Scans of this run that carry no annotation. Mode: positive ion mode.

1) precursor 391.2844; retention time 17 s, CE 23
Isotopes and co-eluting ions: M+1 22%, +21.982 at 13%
64.0424 (91), 92.8882 (92), 109.8961 (95), 127.9891 (89), 288.1222 (100)

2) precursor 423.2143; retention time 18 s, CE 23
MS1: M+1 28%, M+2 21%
86.0787 (5), 88.9780 (6), 188.8619 (5), 212.1597 (6), 228.9700 (5), 280.1744 (5), 321.0698 (5), 389.7722 (5), 423.2137 (100)

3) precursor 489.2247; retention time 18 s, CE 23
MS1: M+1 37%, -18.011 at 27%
134.1746 (5), 175.7986 (5), 191.2158 (5), 247.7836 (6), 302.1774 (5), 307.2112 (6), 424.4401 (5), 489.2251 (100)

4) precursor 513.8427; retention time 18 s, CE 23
178.7792 (81), 233.1967 (77), 350.3141 (92), 386.9167 (100)

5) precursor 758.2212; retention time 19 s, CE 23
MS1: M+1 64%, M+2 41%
149.0451 (8), 167.0556 (7), 186.2297 (5), 189.9463 (4), 213.1730 (5), 221.0851 (22), 225.0434 (9), 239.0956 (12), 281.0515 (32), 295.1041 (12), 299.0617 (100), 312.9288 (5), 333.8433 (5), 341.0188 (13), 355.0700 (42), 359.0281 (35), 415.0362 (42), 429.0884 (60), 503.1071 (57), 563.8951 (5), 655.1594 (5), 758.2209 (7)

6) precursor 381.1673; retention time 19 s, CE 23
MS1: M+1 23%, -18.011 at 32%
101.0248 (5), 312.8241 (6), 337.1830 (6), 381.1670 (100)

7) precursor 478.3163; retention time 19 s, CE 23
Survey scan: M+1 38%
226.0878 (100), 295.9904 (95), 460.4464 (77), 471.1204 (78)

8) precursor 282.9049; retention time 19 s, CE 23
56.0156 (81), 108.1241 (100), 113.9806 (88), 134.9696 (77), 136.0850 (86)

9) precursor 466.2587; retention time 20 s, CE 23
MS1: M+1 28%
50.9862 (79), 71.0866 (100), 113.9561 (93), 125.0253 (88)

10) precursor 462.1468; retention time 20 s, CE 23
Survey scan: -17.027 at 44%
79.7785 (78), 83.5497 (80), 84.4525 (75), 88.9033 (72), 100.1278 (100), 105.4336 (84), 111.3803 (76), 135.2677 (66), 154.4446 (74), 192.1737 (75), 196.5185 (81), 201.2777 (74)

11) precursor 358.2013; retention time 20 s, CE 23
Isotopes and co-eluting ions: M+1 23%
55.4812 (50), 56.8755 (52), 62.1751 (56), 89.2980 (47), 92.0104 (52), 121.4178 (53), 189.4745 (57), 202.0895 (100), 203.4519 (52)

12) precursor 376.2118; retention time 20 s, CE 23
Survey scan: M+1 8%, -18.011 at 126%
50.9364 (72), 54.2875 (76), 55.5558 (76), 72.6897 (96), 131.4648 (75), 158.3637 (79), 184.0036 (85), 194.7177 (75), 254.7696 (78), 277.5149 (100)

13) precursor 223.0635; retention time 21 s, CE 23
103.9706 (12), 125.9078 (12), 158.9817 (11), 167.1842 (15), 223.0636 (100)

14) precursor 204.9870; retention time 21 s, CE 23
76.0598 (9), 88.9783 (12), 103.8512 (8), 177.1925 (8), 204.9870 (100)

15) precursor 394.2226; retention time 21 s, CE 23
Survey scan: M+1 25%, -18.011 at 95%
88.9050 (78), 228.9679 (100), 255.1935 (67), 264.1578 (67), 340.1814 (62), 348.2337 (65)

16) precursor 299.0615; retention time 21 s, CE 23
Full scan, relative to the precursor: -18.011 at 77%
166.8765 (34), 225.1284 (75), 281.0518 (40), 299.0624 (100)

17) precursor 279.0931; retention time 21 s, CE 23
60.9760 (8), 67.9222 (9), 97.0515 (8), 159.9559 (8), 200.0529 (8), 279.0934 (100)

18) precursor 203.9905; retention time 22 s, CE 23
88.9784 (21), 169.1018 (13), 203.9904 (100)

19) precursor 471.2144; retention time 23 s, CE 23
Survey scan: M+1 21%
65.9171 (14), 207.8628 (14), 228.8073 (16), 244.9665 (16), 316.7274 (17), 471.2142 (100)

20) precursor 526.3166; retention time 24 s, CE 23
75.8815 (87), 122.9433 (91), 138.8811 (85), 163.8372 (97), 345.3377 (97), 397.1193 (80), 486.2040 (100)

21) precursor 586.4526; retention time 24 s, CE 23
88.9784 (91), 116.1148 (94), 171.0297 (94), 228.9616 (100), 336.3057 (89), 464.1060 (91)

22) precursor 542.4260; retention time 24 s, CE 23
61.9254 (88), 65.9613 (86), 77.9245 (90), 83.1009 (84), 84.1126 (94), 139.0148 (92), 228.9626 (100), 297.2619 (83), 307.6954 (81), 466.9020 (83), 528.6372 (89)

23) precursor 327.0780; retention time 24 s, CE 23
121.0342 (22), 158.0064 (19), 160.0697 (22), 202.0894 (39), 327.0783 (100)

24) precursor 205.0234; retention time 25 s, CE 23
56.0223 (9), 62.0736 (8), 88.9782 (17), 103.9299 (8), 202.0895 (14), 205.0232 (100)

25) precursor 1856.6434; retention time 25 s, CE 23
151.1996 (87), 178.9385 (86), 191.4273 (95), 394.8547 (92), 493.2482 (77), 501.4772 (75), 609.1096 (80), 929.7805 (96), 995.3915 (93), 1426.8461 (98), 1473.3761 (97), 1688.7987 (100)

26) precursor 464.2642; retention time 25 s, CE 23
54.0824 (73), 88.0230 (76), 95.1223 (63), 101.9166 (66), 207.8288 (68), 228.9697 (100), 416.4185 (83)

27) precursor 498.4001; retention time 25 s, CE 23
97.0003 (90), 162.9128 (95), 167.8830 (87), 184.0459 (82), 226.7898 (81), 236.8390 (100), 275.2708 (84), 481.5103 (87)

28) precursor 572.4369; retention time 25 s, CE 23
65.9044 (97), 65.9439 (98), 105.9120 (92), 113.8442 (81), 117.0907 (81), 124.1375 (77), 142.9067 (88), 161.9746 (100), 177.8768 (86), 228.9669 (91), 264.0541 (88), 268.7380 (87), 310.0752 (91)

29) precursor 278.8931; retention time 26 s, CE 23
62.0768 (100), 75.0265 (90), 117.1420 (96), 130.9750 (87)

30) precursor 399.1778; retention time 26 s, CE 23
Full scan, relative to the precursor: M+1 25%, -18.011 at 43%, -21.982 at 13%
50.9482 (2), 70.8893 (2), 114.0156 (2), 139.0770 (2), 142.0219 (2), 215.0416 (2), 219.9999 (2), 230.9129 (2), 325.8404 (2), 357.9059 (2), 383.7647 (2), 399.1776 (100)

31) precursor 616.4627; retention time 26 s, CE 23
72.0929 (43), 82.0773 (49), 123.0606 (41), 133.0860 (47), 224.7912 (40), 224.9744 (49), 228.9664 (100), 518.2793 (43)

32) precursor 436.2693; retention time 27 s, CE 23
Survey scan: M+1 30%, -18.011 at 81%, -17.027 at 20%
64.0237 (83), 86.9388 (92), 115.8682 (88), 159.0842 (77), 427.7003 (100)

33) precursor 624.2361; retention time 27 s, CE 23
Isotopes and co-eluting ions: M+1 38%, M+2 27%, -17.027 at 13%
82.0864 (81), 105.9971 (84), 120.1003 (93), 120.8985 (85), 143.0915 (82), 443.3295 (100), 565.9382 (95)

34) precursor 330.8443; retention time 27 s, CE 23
203.0849 (100), 211.0939 (18), 296.7769 (16), 297.8939 (15), 315.2347 (15)

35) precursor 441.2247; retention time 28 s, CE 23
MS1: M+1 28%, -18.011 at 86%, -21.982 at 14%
71.9491 (3), 95.0113 (3), 97.8699 (3), 228.9687 (4), 301.9946 (3), 383.0193 (4), 441.2245 (100)

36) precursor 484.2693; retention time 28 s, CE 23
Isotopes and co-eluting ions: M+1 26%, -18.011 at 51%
96.0745 (21), 248.1807 (22), 309.2928 (27), 384.8493 (22), 468.0386 (23), 469.8906 (21), 484.2758 (100)

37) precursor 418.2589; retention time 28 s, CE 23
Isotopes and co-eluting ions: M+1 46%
88.9785 (67), 89.9936 (56), 93.9119 (50), 125.9025 (46), 183.8712 (50), 202.0895 (100), 349.3901 (43)

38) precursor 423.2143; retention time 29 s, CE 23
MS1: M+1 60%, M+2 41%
56.0799 (5), 88.9783 (5), 202.0896 (10), 423.2142 (100)

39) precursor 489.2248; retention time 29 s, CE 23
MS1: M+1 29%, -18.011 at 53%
52.7656 (4), 62.5109 (5), 62.6267 (4), 67.6190 (4), 77.6632 (5), 77.7803 (5), 87.6485 (4), 112.6589 (5), 114.2250 (4), 138.4017 (4), 233.7665 (6), 412.2674 (5), 489.2252 (100)

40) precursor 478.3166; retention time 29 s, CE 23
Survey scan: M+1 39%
86.9989 (80), 145.8666 (98), 180.8429 (81), 226.8383 (99), 236.1801 (100), 260.3168 (89), 341.0206 (84), 422.3230 (89), 435.0623 (94)

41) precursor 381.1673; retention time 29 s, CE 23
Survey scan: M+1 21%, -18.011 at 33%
93.9548 (7), 134.1675 (6), 202.0895 (11), 381.1672 (100)

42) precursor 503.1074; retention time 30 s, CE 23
61.9400 (14), 76.9413 (12), 95.1275 (13), 113.9564 (14), 149.0449 (28), 202.0779 (100), 203.0826 (16), 259.1920 (13), 281.0518 (20), 299.0618 (23), 373.0274 (14), 453.7768 (13)

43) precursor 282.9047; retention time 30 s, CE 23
59.9259 (20), 89.1147 (19), 202.0778 (100), 225.9875 (18), 233.8070 (15)

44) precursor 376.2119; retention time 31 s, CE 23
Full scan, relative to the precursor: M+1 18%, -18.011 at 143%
117.0521 (13), 117.1435 (16), 148.8589 (15), 202.0779 (100), 203.0821 (16), 228.9685 (16), 251.1537 (16), 297.9862 (15), 376.2143 (18)

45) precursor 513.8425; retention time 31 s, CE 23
67.9232 (14), 83.9873 (16), 134.1451 (15), 202.0668 (24), 202.0776 (100), 203.0833 (21), 228.9615 (16), 458.7856 (15), 500.1210 (16)

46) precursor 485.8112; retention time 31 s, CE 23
68.0587 (16), 106.0705 (15), 109.1366 (15), 178.9731 (15), 202.0778 (100), 203.0818 (14), 203.7725 (20)

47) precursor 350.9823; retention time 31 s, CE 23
61.9209 (19), 66.8807 (18), 107.0447 (20), 118.8625 (17), 202.0776 (100), 310.8581 (18)

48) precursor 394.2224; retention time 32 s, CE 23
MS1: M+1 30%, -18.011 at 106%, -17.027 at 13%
52.0721 (15), 195.0331 (19), 202.0776 (100), 228.9701 (15)

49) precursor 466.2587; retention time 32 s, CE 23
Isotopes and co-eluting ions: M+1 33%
103.0435 (16), 159.0454 (14), 177.2293 (16), 184.8294 (15), 202.0783 (100), 422.1419 (17), 460.6794 (16)

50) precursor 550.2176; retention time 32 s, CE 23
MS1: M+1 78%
202.0785 (100), 215.2657 (16), 317.9904 (19), 365.3243 (19), 374.3129 (22), 448.8189 (21), 481.6690 (19), 493.7537 (19)

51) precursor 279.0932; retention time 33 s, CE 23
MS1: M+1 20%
53.0258 (9), 65.9817 (8), 243.0286 (9), 268.2989 (8), 279.0930 (100)

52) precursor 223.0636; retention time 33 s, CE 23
172.8584 (16), 223.0635 (100)

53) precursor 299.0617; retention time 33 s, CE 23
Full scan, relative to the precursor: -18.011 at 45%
90.9785 (62), 123.9203 (62), 126.0341 (58), 144.9468 (59), 158.1653 (58), 225.1273 (100), 299.0617 (88)

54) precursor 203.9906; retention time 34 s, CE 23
48.0374 (9), 48.9200 (9), 49.9315 (9), 203.9907 (100)

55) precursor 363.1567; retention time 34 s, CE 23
182.0579 (10), 228.9658 (55), 233.0556 (17), 363.1566 (100)

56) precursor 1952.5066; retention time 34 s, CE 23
181.8358 (75), 211.1210 (84), 233.9278 (100), 328.7692 (85), 522.4574 (88), 558.2325 (81), 624.1085 (75), 806.5817 (86), 824.5704 (77), 1529.7988 (83)

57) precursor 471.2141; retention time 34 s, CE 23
53.9767 (14), 63.9710 (14), 99.0163 (16), 114.9606 (15), 202.0895 (30), 214.8261 (15), 228.9689 (17), 295.8631 (17), 335.0094 (17), 471.2146 (100)

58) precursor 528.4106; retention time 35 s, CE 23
62.0651 (40), 63.9342 (43), 99.8939 (46), 108.0298 (44), 123.9511 (44), 172.9947 (49), 202.0895 (100), 293.2919 (46), 475.6546 (50)

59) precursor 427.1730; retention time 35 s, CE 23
79.9643 (18), 86.9067 (19), 116.0093 (20), 163.9007 (19), 202.0660 (39), 202.0895 (28), 341.8985 (17), 354.3864 (18), 389.1127 (16), 427.1731 (100)

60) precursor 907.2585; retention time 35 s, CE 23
105.9878 (58), 173.7993 (53), 216.8252 (54), 228.9662 (76), 281.0525 (56), 414.2847 (57), 429.0885 (100), 481.1958 (58), 492.9188 (56), 508.2211 (55), 624.0769 (67)

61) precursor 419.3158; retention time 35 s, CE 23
112.9721 (85), 162.0498 (88), 191.7778 (92), 268.3335 (100)

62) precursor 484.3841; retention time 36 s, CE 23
67.9255 (27), 105.8561 (31), 159.0803 (24), 170.0804 (28), 228.9645 (100)

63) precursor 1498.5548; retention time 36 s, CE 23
162.2811 (65), 183.3015 (70), 202.0894 (100), 228.9692 (92), 936.9897 (79)

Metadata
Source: Homo sapiens
Mass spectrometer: Thermo Orbitrap Exploris 240
Study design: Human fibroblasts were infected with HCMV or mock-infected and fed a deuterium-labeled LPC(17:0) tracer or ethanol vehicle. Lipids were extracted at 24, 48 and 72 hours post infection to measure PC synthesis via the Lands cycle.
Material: cultured fibroblast cells
Treatment: HCMV infection (TB40/E-GFP)
Time: 72 hours post infection
Strain: HFF-hTERT fibroblasts
Run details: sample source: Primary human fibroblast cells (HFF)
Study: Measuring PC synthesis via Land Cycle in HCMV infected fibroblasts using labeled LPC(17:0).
